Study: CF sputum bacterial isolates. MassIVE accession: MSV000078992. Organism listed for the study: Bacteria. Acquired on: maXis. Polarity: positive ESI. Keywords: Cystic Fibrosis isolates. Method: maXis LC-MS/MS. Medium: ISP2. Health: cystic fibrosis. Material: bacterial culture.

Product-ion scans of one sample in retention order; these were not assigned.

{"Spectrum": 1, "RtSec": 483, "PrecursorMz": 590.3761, "peakList": {"81.929": 574, "147.091": 564, "165.083": 574, "177.110": 564, "181.155": 574, "205.074": 564, "223.093": 762, "246.124": 554, "249.142": 545, "263.126": 624, "268.162": 614, "270.179": 535, "278.141": 594, "284.294": 1000, "306.290": 594, "312.319": 604, "313.319": 564, "317.215": 624, "339.206": 822, "418.214": 564, "442.087": 545, "447.812": 673, "448.257": 634, "451.736": 564, "452.739": 654, "460.246": 564, "462.224": 554, "475.275": 664, "529.335": 772, "530.337": 772, "531.342": 783, "533.327": 743, "559.363": 644, "570.340": 614, "587.466": 693, "588.354": 981}}

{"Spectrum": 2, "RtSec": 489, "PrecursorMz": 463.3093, "peakList": {"107.991": 489, "149.053": 333, "149.091": 482, "157.059": 333, "163.103": 255, "167.083": 305, "179.056": 298, "185.208": 255, "190.122": 461, "191.094": 326, "193.116": 340, "197.064": 241, "200.893": 277, "207.059": 362, "208.875": 262, "220.899": 354, "223.045": 496, "245.154": 354, "250.136": 305, "255.157": 319, "306.200": 354, "308.198": 326, "313.209": 298, "323.214": 383, "330.147": 248, "333.169": 298, "341.225": 390, "351.175": 1000, "352.165": 255, "352.190": 262, "353.195": 418, "359.022": 354, "359.259": 298, "408.257": 340, "425.993": 291, "463.306": 730}}

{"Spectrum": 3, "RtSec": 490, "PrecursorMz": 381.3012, "peakList": {"126.017": 631, "135.109": 754, "149.082": 754, "150.087": 892, "177.227": 861, "183.099": 723, "191.182": 769, "192.950": 861, "198.049": 677, "204.026": 477, "210.962": 800, "211.179": 646, "223.083": 615, "228.976": 539, "232.154": 1000, "238.985": 831, "248.025": 646, "259.960": 815, "261.087": 662, "290.106": 785, "303.054": 708, "307.189": 662, "321.207": 492, "323.160": 615, "323.264": 477, "325.224": 600, "327.139": 492, "331.211": 738, "332.211": 800, "339.210": 569, "357.229": 785, "359.241": 692, "364.346": 477, "366.197": 569, "369.250": 984, "379.311": 646}}

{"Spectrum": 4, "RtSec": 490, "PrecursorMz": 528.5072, "peakList": {"119.079": 385, "121.026": 337, "132.097": 308, "133.057": 331, "133.091": 302, "151.072": 828, "161.052": 616, "179.066": 284, "185.082": 538, "197.078": 320, "200.194": 325, "206.101": 337, "207.059": 302, "211.125": 308, "225.073": 1000, "228.228": 485, "244.226": 805, "256.274": 355, "260.117": 379, "263.065": 408, "268.139": 290, "272.252": 438, "273.262": 290, "274.129": 290, "311.288": 810, "312.147": 290, "328.209": 379, "341.188": 426, "379.272": 284, "390.104": 308, "407.173": 385, "410.302": 355, "466.223": 325, "466.469": 314, "478.324": 509, "506.265": 325}}

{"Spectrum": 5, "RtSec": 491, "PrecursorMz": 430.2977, "peakList": {"121.077": 542, "149.058": 617, "166.056": 447, "168.067": 585, "195.081": 521, "198.969": 585, "199.095": 542, "199.126": 575, "209.134": 479, "210.182": 426, "211.008": 436, "228.925": 479, "241.959": 532, "242.111": 702, "248.091": 458, "257.221": 436, "258.106": 436, "265.186": 660, "271.092": 734, "274.128": 606, "284.166": 458, "293.147": 670, "295.208": 585, "313.193": 553, "341.221": 585, "342.096": 532, "345.243": 660, "358.229": 585, "374.221": 1000, "413.286": 500, "419.098": 617, "427.333": 436, "428.309": 489, "428.337": 542, "428.432": 596, "428.473": 691}}

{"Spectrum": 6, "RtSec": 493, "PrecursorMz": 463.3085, "peakList": {"133.082": 727, "145.060": 512, "149.016": 596, "150.097": 548, "155.056": 762, "162.890": 548, "177.086": 774, "181.043": 512, "185.075": 738, "190.114": 500, "191.105": 619, "191.174": 608, "194.121": 631, "197.039": 536, "203.019": 584, "210.985": 786, "212.050": 536, "228.928": 572, "233.128": 560, "248.120": 643, "250.139": 643, "251.043": 500, "254.126": 560, "289.168": 524, "290.137": 584, "333.170": 608, "351.175": 1000, "352.231": 631, "362.264": 643, "377.063": 619, "378.138": 560, "382.246": 524, "400.229": 703, "408.125": 750, "447.278": 631, "460.771": 679}}

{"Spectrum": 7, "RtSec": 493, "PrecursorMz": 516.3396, "peakList": {"145.072": 336, "175.125": 256, "177.052": 244, "181.080": 256, "193.774": 240, "195.056": 219, "200.163": 244, "209.062": 252, "209.122": 219, "210.065": 231, "213.074": 231, "220.130": 252, "247.162": 244, "248.124": 765, "266.135": 1000, "267.140": 370, "273.775": 252, "275.163": 324, "297.164": 277, "301.211": 231, "305.087": 235, "309.961": 286, "331.222": 361, "344.182": 761, "387.218": 269, "402.078": 227, "403.196": 231, "404.058": 256, "404.206": 588, "405.221": 462, "430.288": 223, "456.306": 710, "460.269": 315, "492.395": 277, "497.294": 223, "498.267": 231}}

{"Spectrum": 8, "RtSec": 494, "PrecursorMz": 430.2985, "peakList": {"57.912": 132, "69.036": 124, "118.919": 144, "119.079": 150, "120.078": 159, "121.061": 112, "149.035": 124, "165.979": 156, "167.073": 147, "181.016": 179, "181.040": 141, "194.989": 309, "219.175": 168, "238.118": 141, "260.120": 141, "263.161": 165, "296.940": 115, "297.146": 132, "298.210": 147, "309.169": 126, "309.264": 159, "310.115": 194, "311.297": 235, "317.151": 165, "318.164": 1000, "319.160": 282, "323.024": 191, "329.190": 162, "329.283": 126, "337.194": 121, "340.225": 129, "365.109": 156, "374.240": 159, "386.302": 115, "428.213": 115, "428.414": 156}}

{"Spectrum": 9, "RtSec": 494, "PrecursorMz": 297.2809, "peakList": {"92.934": 215, "95.081": 348, "97.057": 367, "103.065": 297, "109.093": 310, "109.110": 266, "121.094": 222, "124.110": 260, "125.058": 260, "127.929": 335, "130.065": 253, "135.114": 266, "139.105": 260, "146.050": 260, "147.079": 266, "149.001": 304, "149.124": 304, "159.062": 525, "160.070": 588, "167.137": 329, "172.070": 1000, "172.123": 260, "173.080": 253, "175.055": 570, "176.067": 380, "177.881": 51, "185.135": 76, "186.086": 392, "187.162": 222, "188.078": 285, "195.092": 63, "199.092": 215, "230.964": 272, "243.112": 279, "248.063": 279}}

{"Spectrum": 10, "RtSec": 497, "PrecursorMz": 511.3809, "peakList": {"83.963": 44, "111.112": 62, "119.075": 48, "121.057": 49, "124.108": 86, "133.080": 47, "147.021": 46, "147.109": 67, "149.053": 45, "165.122": 50, "174.122": 79, "174.938": 52, "175.107": 125, "202.118": 396, "203.104": 111, "211.085": 80, "213.036": 46, "218.187": 46, "220.129": 170, "221.128": 109, "226.826": 44, "228.215": 44, "230.111": 229, "248.123": 1000, "249.127": 96, "265.996": 51, "266.135": 612, "267.137": 117, "269.153": 50, "284.146": 47, "304.185": 99, "305.181": 50, "322.197": 95, "342.266": 46, "344.179": 62, "450.203": 44}}

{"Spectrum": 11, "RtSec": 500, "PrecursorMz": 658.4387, "peakList": {"166.084": 129, "179.099": 152, "181.048": 149, "193.135": 129, "193.185": 120, "219.093": 156, "235.092": 120, "246.143": 143, "247.146": 122, "251.134": 122, "265.273": 126, "269.147": 131, "274.134": 126, "286.172": 122, "292.151": 225, "293.171": 152, "294.170": 117, "302.216": 120, "310.161": 283, "344.256": 126, "391.276": 120, "402.114": 145, "413.796": 126, "424.260": 126, "425.312": 154, "457.314": 120, "486.281": 129, "515.358": 129, "575.348": 131, "575.374": 145, "576.352": 152, "598.407": 303, "599.441": 188, "600.911": 122, "620.890": 129, "658.429": 1000}}

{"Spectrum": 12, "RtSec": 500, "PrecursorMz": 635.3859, "peakList": {"118.065": 343, "153.055": 343, "167.137": 320, "189.108": 302, "247.140": 326, "249.108": 331, "250.866": 331, "251.081": 483, "251.115": 302, "252.091": 384, "256.257": 547, "269.096": 686, "285.267": 343, "292.149": 512, "302.327": 360, "307.168": 413, "317.177": 308, "325.193": 349, "327.225": 326, "335.197": 518, "351.253": 576, "359.229": 360, "363.260": 314, "433.160": 331, "463.237": 453, "503.784": 308, "519.013": 360, "570.925": 308, "572.380": 814, "575.348": 878, "577.464": 512, "595.393": 372, "631.489": 425, "632.413": 1000, "632.458": 564, "633.411": 535}}
